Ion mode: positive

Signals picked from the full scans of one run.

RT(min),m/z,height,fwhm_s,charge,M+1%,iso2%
15.58,617.415,2.5e2,8,1,41,-
15.58,747.453,1.2e2,13,-,-,-
15.58,600.410,1.3e2,8,1,48,-
15.64,795.570,2.9e2,12,1,50,-
15.66,615.488,5.8e2,12,1,46,-
15.66,727.418,1.0e2,11,-,-,-
15.67,799.523,9.4e2,12,1,52,17
15.67,794.568,5.7e2,12,-,-,-
15.67,815.499,2.5e2,13,1,55,30
15.68,731.430,1.3e2,9,-,-,-
15.69,669.285,1.4e2,7,-,-,-
15.75,773.491,1.7e2,5,-,-,-
15.78,293.241,3.2e2,6,1,25,-
15.79,758.550,1.2e2,21,-,-,-
15.85,757.546,2.7e2,22,-,-,-
15.85,773.509,1.7e2,8,1,52,-
15.88,756.544,5.4e2,22,-,-,-
15.88,716.551,1.6e2,11,1,50,-
15.88,768.548,1.1e2,12,-,-,-
15.88,747.485,1.1e2,10,1,54,-
15.90,934.619,1.1e2,3,-,-,-
15.90,730.495,1.1e2,18,-,-,-
15.92,284.288,6.5e2,7,1,25,-
15.96,939.582,1.9e2,17,-,-,-
15.96,383.253,1.0e2,5,-,-,-
15.97,617.411,1.9e2,5,1,48,-
15.97,181.119,1.2e2,6,-,-,-
15.97,600.409,1.2e2,4,-,-,-
15.98,591.489,5.5e2,14,1,43,14
15.98,623.276,1.5e2,6,1,44,-
15.99,937.575,9.6e2,15,1,57,-
15.99,932.620,6.7e2,14,1,57,20
15.99,310.303,6.4e2,6,1,26,4
15.99,573.479,1.7e2,13,-,-,-
15.99,660.419,1.6e2,3,1,63,31
16.00,953.551,2.6e2,14,1,55,-
16.03,335.252,1.1e2,13,-,-,-
16.05,782.552,1.7e2,5,-,-,-
16.08,754.511,1.4e2,3,-,-,-
16.12,780.544,5.4e2,14,-,-,-
16.12,754.500,1.4e2,10,-,-,-
16.13,712.443,1.1e2,13,1,55,-
16.14,781.548,2.7e2,13,-,-,-
16.14,336.321,1.3e2,6,-,-,-
16.15,336.318,1.5e2,5,-,-,-
16.16,672.414,1.0e2,14,1,53,-
16.19,714.462,1.0e2,14,-,-,-
16.28,629.268,3.7e2,6,1,40,12
16.30,646.261,1.1e2,5,1,47,-
16.30,607.233,1.3e4,4,-,-,-
16.30,607.861,8.1e3,4,-,-,-
16.30,607.993,7.7e3,4,-,-,-
16.30,609.289,7.5e3,5,1,26,-
16.30,608.855,6.5e3,4,1,10,-
16.30,609.027,4.1e3,3,-,-,-
16.30,606.271,4.1e3,7,-,-,-
16.30,610.052,3.6e3,3,2,55,-
16.30,609.548,2.6e3,4,-,-,-
16.30,639.274,1.8e3,6,1,46,23
16.30,622.274,5.3e2,6,-,-,-
16.30,673.279,5.2e2,6,1,39,17
16.30,610.746,4.6e2,4,-,-,-
16.30,621.268,3.9e2,6,-,-,-
16.30,689.273,3.3e2,6,1,40,-
16.30,605.269,2.5e2,5,-,-,-
16.30,611.740,2.3e2,5,1,34,19
16.30,645.246,2.0e2,6,-,-,-
16.30,608.539,2.0e2,6,-,-,-
16.30,612.249,1.8e2,3,1,42,-
16.30,667.270,1.7e2,6,1,55,43
16.30,694.279,1.7e2,6,1,70,-
16.30,654.269,1.5e2,5,-,-,-
16.30,612.044,1.3e2,4,2,57,-
16.30,1235.539,1.3e2,4,1,85,-
16.30,1212.561,1.1e2,6,-,-,-
16.31,608.265,1.2e4,3,-,-,-
16.31,1213.559,2.8e3,5,1,81,34
16.31,655.269,1.4e3,6,1,44,28
16.31,651.275,1.1e3,5,1,41,18
16.31,623.280,7.7e2,6,-,-,-
16.31,638.268,3.7e2,6,-,-,-
16.31,671.265,3.5e2,6,1,53,-
16.31,637.264,2.4e2,6,-,-,-
16.31,701.275,1.8e2,5,1,40,51
16.31,1229.555,1.3e2,5,1,75,36
16.31,683.270,1.1e2,3,-,-,-
16.31,595.245,1.1e2,6,-,-,-
16.31,678.278,1.1e2,6,1,47,-
16.32,705.271,1.6e2,6,1,53,-
16.32,1212.543,1.2e2,7,-,-,-
16.32,685.275,1.1e2,6,-,-,-
16.36,931.528,5.3e2,5,1,52,20
16.37,585.441,1.0e3,4,1,44,13
16.37,926.572,7.4e2,5,1,53,21
16.37,947.501,1.7e2,6,1,57,27
16.38,716.557,2.2e2,8,-,-,-
16.39,554.505,1.4e2,6,1,34,-
16.39,900.516,1.3e2,6,1,49,-
16.59,345.239,3.7e2,8,1,25,7
16.65,377.212,1.6e2,5,1,21,14
16.67,391.273,1.4e3,4,1,35,-
16.67,149.020,2.5e2,5,-,-,-
16.67,279.153,1.4e2,5,1,20,-
16.69,371.307,7.2e2,5,1,27,-
16.74,101.067,6.1e2,127,-,-,-
16.94,738.471,2.6e2,3,1,36,13
16.94,698.439,1.8e2,3,-,-,-
16.94,658.409,1.1e2,3,-,-,-
16.95,764.520,2.4e3,8,1,50,15
16.95,769.477,5.3e2,7,1,51,15
16.95,785.452,3.8e2,7,1,49,22
16.95,853.393,3.9e2,6,1,46,106
16.95,501.350,1.5e2,8,1,35,23
16.95,831.561,1.1e2,4,1,58,-
16.96,567.432,5.0e2,5,1,44,11
16.97,585.437,5.2e3,5,1,48,12
16.97,335.250,5.5e2,5,1,23,-
16.97,307.219,5.2e2,4,-,-,-
16.97,792.552,4.3e2,5,1,47,16
16.97,790.535,3.3e2,4,1,44,-
16.97,729.486,1.2e2,6,1,54,-
16.97,461.319,1.1e2,7,1,31,-
16.97,308.226,1.0e2,5,-,-,-
17.01,339.336,9.3e2,5,-,-,-
17.01,338.325,2.5e3,3,-,-,-
17.01,340.346,1.7e2,5,-,-,-
17.01,541.380,1.6e2,7,-,-,-
17.02,738.466,2.6e2,4,1,48,-
17.02,698.438,1.7e2,4,1,46,17
17.02,658.406,1.4e2,5,-,-,-
17.08,607.285,1.6e2,24,-,-,-
17.12,517.288,1.7e2,5,1,30,92
17.14,959.562,1.8e2,10,1,49,22
17.15,613.474,7.3e2,11,1,44,12
17.15,954.604,6.0e2,13,1,61,21
17.15,928.556,1.1e2,21,1,55,-
17.15,975.534,1.1e2,11,1,63,-
17.17,335.253,1.6e2,13,-,-,-
17.23,106.905,1.1e2,48,-,-,-
17.26,770.570,1.3e2,6,1,54,-
17.28,147.929,3.8e2,48,1,5,93
17.33,108.905,1.1e2,48,-,-,-
17.37,764.526,2.7e2,7,-,-,-
17.39,663.445,4.1e2,6,1,45,15
17.39,763.510,2.4e2,7,-,-,-
17.40,765.539,1.1e2,7,-,-,-
17.43,771.500,1.7e2,4,-,-,-
17.44,766.538,6.8e2,3,1,47,15
17.44,587.458,6.2e2,4,1,44,12
17.44,787.467,1.3e2,4,-,-,-
17.49,613.472,2.6e3,4,1,45,12
17.49,335.251,4.8e2,4,-,-,-
17.49,797.510,3.0e2,5,1,59,17
17.49,881.427,2.3e2,4,1,45,109
17.49,813.482,2.3e2,4,1,55,24
17.49,820.579,1.7e2,4,-,-,-
17.49,569.414,1.5e2,4,1,45,-
17.49,818.565,1.3e2,3,1,53,-
17.50,792.552,1.6e3,5,1,49,16
17.50,595.462,1.6e2,5,1,54,-
17.50,529.381,1.5e2,5,-,-,-
17.50,726.469,1.5e2,6,1,47,-
17.50,489.347,1.2e2,5,-,-,-
17.50,767.511,1.2e2,4,-,-,-
17.50,686.435,1.1e2,6,1,54,-
17.59,102.125,4.2e2,5,1,12,-
17.60,144.981,1.7e2,10,1,7,45
17.60,103.955,1.2e2,10,-,-,-
17.72,429.366,2.0e2,5,1,39,-
17.80,959.556,6.3e3,2,1,57,33
17.80,754.531,2.5e3,2,-,-,-
17.80,975.530,1.7e3,2,-,-,-
17.80,732.552,8.7e2,2,1,45,14
17.80,933.514,8.1e2,2,-,-,-
17.80,570.498,5.3e2,3,-,-,-
17.81,780.541,1.2e3,2,1,49,30
17.81,186.978,6.5e2,5,1,18,-
17.81,756.545,5.6e2,3,-,-,-
17.81,1039.499,4.1e2,2,-,-,-
17.81,834.474,3.7e2,3,-,-,-
17.81,394.730,3.5e2,2,2,50,-
17.81,1041.499,2.7e2,2,-,-,-
17.81,939.582,2.4e2,3,-,-,-
17.81,836.472,2.2e2,2,-,-,-
17.81,395.731,1.6e2,3,-,-,-
17.81,337.145,1.1e2,3,-,-,-
17.82,143.951,1.2e3,2,-,-,-
17.82,184.978,1.1e3,3,-,-,-
17.82,111.015,9.3e2,6,-,-,-
17.82,291.881,8.6e2,2,-,-,-
17.82,497.238,7.6e2,3,2,59,-
17.82,293.880,6.3e2,2,-,-,-
17.82,252.852,5.9e2,2,-,-,-
17.82,101.965,5.9e2,4,-,-,-
17.82,498.240,5.1e2,3,1,35,-
17.82,659.352,3.7e2,3,1,45,-
17.82,613.474,3.2e2,5,1,56,30
17.82,141.984,3.1e2,2,-,-,-
17.82,295.877,2.8e2,2,-,-,-
17.82,114.958,2.4e2,9,-,-,-
17.82,133.975,2.2e2,4,-,-,-
17.82,100.960,2.2e2,5,-,-,-
17.82,263.887,2.0e2,2,-,-,-
17.82,111.520,1.9e2,3,-,-,-
17.82,116.957,1.7e2,3,-,-,-
17.82,335.146,1.4e2,3,-,-,-
17.82,185.986,1.4e2,3,-,-,-
17.82,135.971,1.1e2,4,-,-,-
17.83,100.505,1.2e3,6,-,-,-
17.83,115.960,7.7e2,5,-,-,-
17.83,139.985,6.6e2,4,-,-,-
17.83,138.976,5.0e2,5,-,-,-
17.83,117.959,4.9e2,5,1,15,20
17.83,144.976,2.9e2,3,-,-,-
17.83,101.507,2.8e2,5,-,-,-
17.83,101.010,2.2e2,5,-,-,-
17.83,274.896,2.0e2,3,-,-,-
17.83,267.891,1.6e2,6,1,31,-
17.83,313.899,1.4e2,4,-,-,-
17.83,153.961,1.0e2,8,-,-,-
17.83,137.963,2.6e2,8,-,-,-
17.83,125.964,2.6e2,8,-,-,-
17.83,100.012,2.2e2,7,-,-,-
17.83,223.985,1.6e2,6,-,-,-
17.84,182.960,4.8e2,6,1,22,-
17.85,140.950,4.7e2,10,-,-,-
17.85,154.965,4.4e2,9,-,-,-
17.85,178.989,1.7e2,8,-,-,-
17.86,108.962,1.6e2,10,-,-,-
17.88,131.929,3.9e2,3,-,-,-
17.88,172.955,2.8e2,3,-,-,-
17.88,174.955,2.5e2,3,-,-,-
17.88,135.925,1.9e2,2,-,-,-
17.88,176.951,1.5e2,3,-,-,-
17.92,112.961,1.0e2,6,-,-,-
17.94,139.963,1.5e2,15,-,-,-
17.94,110.017,1.5e2,6,-,-,-
17.95,259.860,1.2e2,5,-,-,-
17.96,142.960,1.9e2,37,-,-,-
17.98,114.963,1.8e2,20,-,-,-
17.99,246.857,4.6e2,18,1,13,20
17.99,113.957,9.5e2,30,-,-,-
17.99,287.882,3.6e2,19,1,15,19
18.00,258.876,2.1e2,8,-,-,-
18.00,111.968,1.8e2,15,-,-,-
18.00,112.958,1.2e2,13,-,-,-
18.00,261.867,1.1e2,8,-,-,-
18.04,261.861,1.2e2,4,-,-,-
18.05,300.871,1.3e2,5,-,-,-
18.06,257.847,1.4e2,6,-,-,-
18.06,256.851,1.2e2,21,-,-,-
18.07,253.851,1.2e2,19,-,-,-
18.07,261.856,1.1e2,10,-,-,-
18.08,259.852,2.0e2,8,-,-,-
18.10,130.966,1.7e2,19,-,-,-
18.10,257.851,1.4e2,10,-,-,-
18.11,158.959,4.5e2,41,-,-,-
18.15,182.978,2.1e2,11,-,-,-
18.15,159.966,1.2e2,48,-,-,-
18.26,382.833,1.4e2,13,-,-,-
18.28,186.957,2.4e2,31,-,-,-
18.28,182.975,2.1e2,10,-,-,-
18.31,139.962,1.2e2,20,-,-,-
18.32,382.835,1.3e2,47,-,-,-
18.38,380.834,1.2e2,32,-,-,-
18.38,258.871,1.1e2,4,-,-,-
18.40,182.972,1.9e2,18,-,-,-
18.42,384.835,1.3e2,46,-,-,-
18.43,186.961,2.3e2,11,-,-,-
18.53,386.834,1.1e2,45,-,-,-
18.54,139.964,1.1e2,5,-,-,-
18.63,186.964,2.4e2,14,-,-,-
18.84,182.967,1.5e2,7,-,-,-
18.93,186.966,2.3e2,18,-,-,-
19.11,182.964,1.5e2,18,-,-,-
19.20,182.961,1.3e2,16,-,-,-
19.27,186.966,2.2e2,5,-,-,-
